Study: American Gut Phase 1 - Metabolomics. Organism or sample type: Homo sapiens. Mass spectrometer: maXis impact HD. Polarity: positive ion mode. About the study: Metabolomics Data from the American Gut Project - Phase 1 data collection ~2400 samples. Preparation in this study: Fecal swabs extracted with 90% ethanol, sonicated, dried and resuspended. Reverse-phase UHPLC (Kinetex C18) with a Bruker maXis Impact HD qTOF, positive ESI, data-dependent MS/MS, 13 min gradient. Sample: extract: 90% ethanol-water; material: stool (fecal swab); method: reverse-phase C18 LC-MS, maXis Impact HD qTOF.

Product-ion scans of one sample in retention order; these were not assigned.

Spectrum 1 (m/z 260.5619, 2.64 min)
mz,intensity
118.0647,731
132.0776,686
147.0895,999
157.0759,820
160.0392,917
168.0610,589
177.0718,768
182.0619,604
195.0552,611
195.0927,522

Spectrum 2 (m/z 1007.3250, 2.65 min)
mz,intensity
174.0577,96
191.0828,72
307.1110,106
324.1373,470
350.1148,115
438.1799,71
482.1703,999
483.1734,221
484.1699,76
526.1632,69

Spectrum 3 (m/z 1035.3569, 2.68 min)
mz,intensity
174.0578,153
307.1102,183
324.1361,917
325.1385,193
350.1172,143
466.2100,175
482.1708,999
483.1721,290
510.2005,722
511.2043,190

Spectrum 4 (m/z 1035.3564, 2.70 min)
mz,intensity
174.0578,86
307.1101,108
324.1365,542
325.1400,87
350.1165,104
482.1708,999
483.1724,227
484.1707,69
510.2012,88
554.1934,156

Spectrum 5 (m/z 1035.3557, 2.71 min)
mz,intensity
174.0578,76
307.1107,132
324.1371,499
325.1391,91
350.1171,87
438.1793,60
482.1702,999
483.1729,247
484.1706,81
554.1929,178

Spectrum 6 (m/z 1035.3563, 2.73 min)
mz,intensity
174.0576,123
175.0856,66
307.1100,167
324.1369,655
325.1392,106
350.1161,108
482.1700,999
483.1736,223
484.1716,76
554.1903,163

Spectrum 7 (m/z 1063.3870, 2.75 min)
mz,intensity
276.1338,78
307.1105,80
324.1371,371
325.1405,65
438.2169,115
466.2111,151
510.2019,999
511.2048,235
512.2023,71
554.1931,113

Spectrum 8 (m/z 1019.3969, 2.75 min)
mz,intensity
276.1337,119
307.1106,106
324.1369,477
325.1400,83
350.1169,78
438.2175,148
466.2116,215
510.2021,999
511.2053,284
512.2003,86

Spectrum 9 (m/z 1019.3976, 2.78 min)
mz,intensity
248.1387,54
276.1333,76
307.1107,69
324.1372,314
325.1405,56
438.2165,88
466.2123,133
510.2018,999
511.2047,253
512.2011,76

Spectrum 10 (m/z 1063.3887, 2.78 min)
mz,intensity
248.1397,86
276.1343,142
307.1101,106
324.1374,531
325.1404,87
438.2184,127
466.2130,177
510.2019,999
511.2062,255
554.1940,134

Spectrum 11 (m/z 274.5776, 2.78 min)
mz,intensity
75.0264,792
99.0901,384
140.9945,431
147.0888,573
182.0798,940
188.0688,550
199.0626,544
208.0320,491
226.0387,775
230.1265,999

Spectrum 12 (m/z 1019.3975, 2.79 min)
mz,intensity
276.1335,75
307.1111,64
324.1370,311
325.1393,57
350.1168,49
438.2167,90
466.2110,148
510.2016,999
511.2047,242
512.2024,77

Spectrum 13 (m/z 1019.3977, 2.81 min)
mz,intensity
248.1385,79
276.1331,114
307.1106,107
324.1370,453
350.1151,67
438.2170,144
466.2124,205
510.2017,999
511.2047,278
512.2019,71

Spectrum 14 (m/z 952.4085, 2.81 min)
mz,intensity
276.1328,186
307.1115,136
324.1367,655
325.1398,158
438.2144,144
466.2130,163
508.1841,79
510.2016,999
511.2052,286
512.2060,109

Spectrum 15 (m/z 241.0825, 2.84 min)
mz,intensity
126.0443,161
139.0546,203
159.0487,257
161.0634,385
162.0403,134
168.0555,271
190.0660,161
203.0731,245
212.0833,340
241.0805,999

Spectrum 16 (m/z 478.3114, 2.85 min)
mz,intensity
89.0590,475
133.0852,495
177.1114,244
221.1373,66
265.1638,44
415.2542,34
459.2801,999
460.2843,233
461.2872,47
476.3065,461

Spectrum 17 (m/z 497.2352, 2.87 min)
mz,intensity
437.2343,132
438.2381,23
495.2407,999
497.2365,201

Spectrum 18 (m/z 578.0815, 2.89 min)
mz,intensity
140.0262,313
142.0419,151
186.0316,999
187.0395,68
217.0236,200
222.1306,61
319.1415,58
402.0446,95
487.8478,99
578.0826,376

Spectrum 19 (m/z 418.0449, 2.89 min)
mz,intensity
106.0659,152
140.0268,434
142.0443,93
174.0608,138
186.0312,999
233.0184,168
255.1109,81
273.1238,106
416.2159,123
418.0432,176

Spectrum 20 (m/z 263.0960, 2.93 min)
mz,intensity
146.0397,113
159.0496,91
161.0668,79
163.0257,88
168.0520,93
177.0579,110
181.0631,83
203.0767,85
240.0937,83
263.0953,999

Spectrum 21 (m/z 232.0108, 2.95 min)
mz,intensity
136.0056,140
137.0145,66
176.0967,47
182.0140,53
212.0037,999
213.0142,55
213.0634,38
213.9999,62
214.1404,56
232.0104,925

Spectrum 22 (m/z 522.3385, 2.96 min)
mz,intensity
87.0438,33
89.0590,417
133.0852,446
177.1111,209
221.1367,71
503.3064,999
504.3104,213
505.3136,43
520.3330,911
522.3386,42

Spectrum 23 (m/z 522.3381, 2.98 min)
mz,intensity
89.0590,414
133.0851,405
177.1115,175
221.1369,70
459.2773,38
503.3054,999
504.3086,193
505.3073,43
520.3320,846
522.3401,43

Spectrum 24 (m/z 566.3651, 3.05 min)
mz,intensity
87.0436,29
89.0589,335
133.0851,366
177.1109,130
221.1363,48
547.3318,671
548.3358,163
549.3385,32
564.3589,999
566.3646,48

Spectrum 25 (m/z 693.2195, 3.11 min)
mz,intensity
132.0430,114
143.0808,122
227.0474,215
461.1125,440
503.1252,156
533.1346,199
551.1453,947
552.1465,236
553.1463,107
693.2206,999

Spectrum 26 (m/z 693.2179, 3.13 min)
mz,intensity
132.0443,133
175.0714,134
205.0441,125
227.0500,286
461.1113,459
503.1260,227
533.1301,109
551.1427,999
552.1459,290
693.2196,854

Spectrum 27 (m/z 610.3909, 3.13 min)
mz,intensity
89.0593,275
133.0853,301
134.0889,25
177.1112,106
221.1385,34
591.3592,437
592.3622,110
593.3640,26
608.3854,999
610.3887,66

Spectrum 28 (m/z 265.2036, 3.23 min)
mz,intensity
88.0753,46
112.1125,36
198.1554,61
206.1729,32
207.1604,97
235.1745,367
244.1802,388
247.1007,59
256.1974,27
265.2037,999

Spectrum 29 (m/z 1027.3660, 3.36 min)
mz,intensity
143.0805,288
174.0577,159
304.1100,73
350.1163,999
351.1192,215
352.1150,67
492.1908,872
493.1935,246
536.1797,87
1023.5554,68

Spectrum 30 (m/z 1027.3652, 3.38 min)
mz,intensity
143.0809,300
174.0582,144
350.1161,999
351.1187,180
492.1912,868
493.1913,227
494.1900,63
536.1801,101
1023.5621,66
1027.3672,63
